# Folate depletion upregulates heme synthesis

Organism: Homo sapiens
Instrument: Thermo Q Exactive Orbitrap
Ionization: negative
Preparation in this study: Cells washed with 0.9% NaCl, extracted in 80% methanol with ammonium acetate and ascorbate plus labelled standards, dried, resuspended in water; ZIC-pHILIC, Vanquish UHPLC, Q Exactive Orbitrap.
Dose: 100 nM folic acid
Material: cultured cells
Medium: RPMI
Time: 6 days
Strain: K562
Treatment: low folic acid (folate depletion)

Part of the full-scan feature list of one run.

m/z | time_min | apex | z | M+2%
343.031 | 10.82 | 2.9e6 | 1 | 2
106.022 | 10.82 | 8.6e5 | - | -
365.053 | 10.84 | 1.2e7 | 1 | 3
364.057 | 10.84 | 2.9e6 | - | -
244.046 | 10.84 | 8.8e5 | 1 | -
179.056 | 10.86 | 5.3e7 | 1 | 1
161.045 | 10.86 | 3.9e6 | 1 | -
321.046 | 10.86 | 2.3e6 | 1 | 3
445.053 | 10.86 | 1.7e6 | 1 | 3
277.033 | 10.86 | 1.6e6 | 1 | 14
198.004 | 10.86 | 1.1e6 | 1 | -
194.946 | 10.86 | 1.0e6 | - | -
359.120 | 10.86 | 9.4e5 | 1 | -
289.033 | 10.86 | 9.2e5 | 1 | -
176.936 | 10.86 | 8.5e5 | - | -
367.105 | 10.86 | 8.1e5 | 1 | -
217.035 | 10.89 | 3.1e6 | 1 | 10
157.014 | 10.89 | 1.1e6 | 1 | -
336.057 | 10.89 | 1.0e6 | 1 | -
395.064 | 10.91 | 3.6e6 | 1 | 2
269.030 | 10.91 | 1.3e6 | 1 | -
394.067 | 10.91 | 9.9e5 | - | -
75.009 | 10.93 | 1.2e6 | - | -
393.012 | 10.95 | 8.5e6 | 1 | 4
392.016 | 10.95 | 2.3e6 | - | -
505.988 | 10.97 | 1.8e7 | 1 | -
527.957 | 10.97 | 6.9e6 | 1 | 14
263.475 | 10.97 | 4.5e6 | 2 | -
426.021 | 10.97 | 1.8e6 | 1 | 3
285.049 | 10.98 | 9.3e6 | 1 | -
184.001 | 11.00 | 9.0e5 | - | -
135.030 | 11.04 | 6.7e7 | 1 | 1
423.022 | 11.04 | 4.7e7 | 1 | 4
207.014 | 11.04 | 1.5e7 | 1 | 2
422.026 | 11.04 | 1.1e7 | - | -
565.048 | 11.04 | 7.2e6 | 1 | 4
351.037 | 11.04 | 2.8e6 | 1 | -
402.995 | 11.04 | 8.6e5 | 1 | -
456.992 | 11.06 | 8.4e5 | 1 | -
308.978 | 11.11 | 1.0e6 | 1 | 18
176.020 | 11.15 | 1.3e7 | 1 | 1
104.035 | 11.15 | 1.1e7 | 1 | 1
129.019 | 11.15 | 1.8e6 | 1 | -
132.030 | 11.15 | 8.7e5 | - | -
392.028 | 11.16 | 5.2e6 | 1 | 3
391.031 | 11.16 | 1.3e6 | - | -
303.083 | 11.29 | 3.2e6 | 1 | 1
259.022 | 11.29 | 1.9e6 | 1 | -
285.073 | 11.29 | 1.3e6 | 1 | -
184.985 | 11.33 | 4.2e6 | 1 | 2
373.100 | 11.33 | 2.5e6 | 1 | 3
425.080 | 11.33 | 8.9e5 | 1 | 9
361.041 | 11.36 | 2.4e6 | 1 | 3
241.012 | 11.36 | 1.2e6 | 1 | -
335.006 | 11.46 | 2.3e6 | 1 | 2
118.998 | 11.51 | 1.7e7 | 1 | 1
246.990 | 11.51 | 9.2e5 | 1 | 2
263.021 | 11.51 | 7.9e5 | 1 | -
94.980 | 11.62 | 2.2e6 | - | -
338.066 | 11.62 | 1.0e6 | 1 | 4
241.035 | 11.65 | 1.1e6 | 1 | -
279.035 | 11.73 | 1.8e6 | 1 | 3
346.041 | 11.73 | 8.3e5 | 1 | 2
336.057 | 11.75 | 5.4e6 | 1 | -
88.988 | 11.76 | 2.6e6 | - | -
166.975 | 11.76 | 1.4e6 | 1 | -
611.146 | 11.80 | 9.4e6 | 1 | 9
305.068 | 11.80 | 3.5e6 | 2 | -
158.009 | 11.80 | 8.7e5 | 1 | -
88.988 | 11.87 | 1.7e7 | 1 | 1
220.939 | 11.87 | 3.5e6 | 1 | 4
210.972 | 11.87 | 2.0e6 | 1 | 3
148.955 | 11.87 | 1.0e6 | - | -
298.917 | 11.89 | 1.5e6 | - | -
288.949 | 11.91 | 2.5e6 | - | -
270.939 | 11.91 | 9.6e5 | - | -
88.988 | 11.98 | 1.3e7 | - | -
496.988 | 11.98 | 1.8e6 | 1 | 3
204.015 | 11.98 | 8.3e5 | 1 | -
482.960 | 12.00 | 1.1e7 | 1 | 4
504.929 | 12.00 | 3.6e6 | 1 | 15
434.025 | 12.00 | 9.9e5 | 1 | 5
96.960 | 12.02 | 4.8e6 | - | -
251.961 | 12.02 | 2.1e6 | 2 | -
402.995 | 12.02 | 8.3e5 | 1 | 10
374.036 | 12.06 | 4.1e6 | 1 | -
290.967 | 12.06 | 3.4e6 | 1 | 2
138.971 | 12.06 | 1.1e6 | - | -
338.989 | 12.09 | 8.8e6 | 1 | 3
96.960 | 12.09 | 8.7e6 | - | -
194.927 | 12.09 | 6.6e6 | - | -
173.009 | 12.13 | 1.2e6 | 1 | -
174.041 | 12.13 | 8.5e5 | 1 | -
191.020 | 12.16 | 2.1e7 | 1 | 1
111.009 | 12.16 | 1.9e6 | 1 | -
129.019 | 12.16 | 1.3e6 | 1 | -
294.993 | 12.16 | 8.8e5 | 1 | 4
343.031 | 12.20 | 1.2e7 | 1 | 3
299.041 | 12.20 | 8.2e6 | 1 | 2
251.469 | 12.33 | 8.7e5 | 2 | -
481.977 | 12.35 | 1.7e6 | 1 | 4
361.041 | 12.49 | 1.3e6 | 1 | -
157.014 | 12.53 | 1.4e7 | 1 | 1
269.030 | 12.55 | 1.3e7 | 1 | 2
313.020 | 12.55 | 3.4e6 | 1 | 3
94.981 | 12.60 | 2.1e6 | - | -
226.036 | 12.60 | 8.0e5 | 1 | -
579.027 | 12.95 | 8.3e5 | 1 | 5
521.983 | 12.99 | 9.5e5 | 1 | 3
374.037 | 13.00 | 7.2e6 | 1 | 3
321.046 | 13.26 | 1.4e6 | 1 | 3
186.004 | 13.29 | 7.9e5 | - | -
350.036 | 13.48 | 1.0e6 | 1 | 3
320.062 | 13.55 | 1.0e7 | 1 | 2
302.051 | 13.55 | 5.6e6 | 1 | 2
240.051 | 13.55 | 1.1e6 | 1 | -
227.019 | 14.35 | 2.1e6 | 1 | 1
135.030 | 14.46 | 1.9e6 | - | -
173.104 | 14.57 | 9.9e6 | 1 | -
131.082 | 14.57 | 2.4e6 | 1 | -
369.198 | 14.59 | 8.7e5 | 1 | 2
172.958 | 14.82 | 1.4e6 | - | -
100.985 | 18.72 | 2.7e6 | - | -
312.914 | 18.98 | 3.4e6 | - | -
314.899 | 18.98 | 1.0e6 | - | -
336.900 | 18.98 | 8.7e5 | - | -
348.387 | 18.99 | 1.6e6 | 2 | -
401.369 | 18.99 | 1.3e6 | 1 | -
228.931 | 19.01 | 6.7e7 | 1 | 1
122.967 | 19.01 | 4.5e7 | - | -
440.860 | 19.01 | 2.0e7 | - | -
100.985 | 19.01 | 1.4e7 | 1 | -
506.831 | 19.01 | 1.2e7 | 1 | -
546.823 | 19.01 | 6.9e6 | 1 | 4
268.924 | 19.01 | 6.0e6 | - | -
718.763 | 19.01 | 4.7e6 | 1 | -
930.692 | 19.01 | 3.2e6 | 1 | -
559.815 | 19.01 | 3.0e6 | 1 | -
665.779 | 19.01 | 2.8e6 | 1 | -
738.759 | 19.01 | 2.1e6 | 1 | -
771.747 | 19.01 | 2.0e6 | 1 | -
453.850 | 19.01 | 1.1e6 | 1 | -
877.711 | 19.01 | 1.1e6 | - | -
844.726 | 19.01 | 1.1e6 | - | -
652.790 | 19.01 | 1.0e6 | 1 | -
897.707 | 19.01 | 8.9e5 | - | -
526.827 | 19.01 | 8.3e5 | - | -
400.868 | 19.03 | 4.7e7 | 1 | 2
294.903 | 19.03 | 4.5e7 | 1 | 2
334.896 | 19.03 | 3.8e7 | 1 | -
347.885 | 19.03 | 1.9e7 | 1 | -
367.882 | 19.03 | 1.6e7 | 1 | -
612.798 | 19.03 | 1.2e7 | 1 | 3
632.794 | 19.03 | 2.7e6 | 1 | -
685.777 | 19.03 | 2.6e6 | 1 | -
579.811 | 19.03 | 2.3e6 | - | -
368.383 | 19.03 | 1.5e6 | 2 | -
188.939 | 19.05 | 7.3e7 | 1 | 1
824.728 | 19.05 | 7.0e6 | 1 | 5
206.950 | 19.05 | 6.6e6 | 1 | 2
166.957 | 19.05 | 6.6e6 | 1 | -
140.978 | 19.05 | 5.5e6 | - | -
184.968 | 19.05 | 1.8e6 | - | -
791.743 | 19.05 | 1.7e6 | - | -
145.983 | 19.05 | 1.4e6 | - | -
96.988 | 19.05 | 8.5e5 | - | -
272.921 | 19.08 | 1.1e6 | - | -
144.975 | 19.08 | 1.0e6 | - | -
441.863 | 19.08 | 9.7e5 | - | -
162.960 | 19.15 | 3.2e7 | - | -
100.985 | 19.19 | 1.3e7 | - | -
94.980 | 19.22 | 1.4e6 | - | -
94.981 | 19.41 | 1.4e6 | - | -
116.959 | 19.48 | 7.8e5 | - | -
138.941 | 19.52 | 1.0e6 | - | -
244.905 | 19.52 | 9.1e5 | 1 | 8
204.913 | 19.55 | 2.1e6 | 1 | 7
138.941 | 19.62 | 2.2e6 | - | -
72.970 | 19.70 | 3.3e6 | - | -
220.887 | 19.73 | 6.5e6 | 1 | 15
276.853 | 19.73 | 2.4e6 | 1 | 20
358.799 | 19.73 | 1.5e6 | 1 | 28
182.931 | 19.73 | 1.1e6 | - | -
260.879 | 19.73 | 1.1e6 | 1 | 14
342.825 | 19.73 | 7.9e5 | 1 | 24
139.975 | 19.77 | 7.9e5 | - | -
336.817 | 19.79 | 1.1e6 | 1 | 29
116.959 | 19.81 | 1.7e7 | 1 | 8
236.861 | 19.81 | 1.2e7 | 1 | 22
72.970 | 19.81 | 4.2e6 | - | -
160.949 | 19.81 | 3.8e6 | 1 | 7
198.905 | 19.81 | 3.8e6 | 1 | 15
154.915 | 19.81 | 3.7e6 | 1 | 15
292.827 | 19.81 | 3.0e6 | 1 | 27
374.773 | 19.81 | 1.9e6 | 1 | 34
72.970 | 19.92 | 3.7e6 | - | -
135.030 | 20.21 | 8.6e5 | - | -
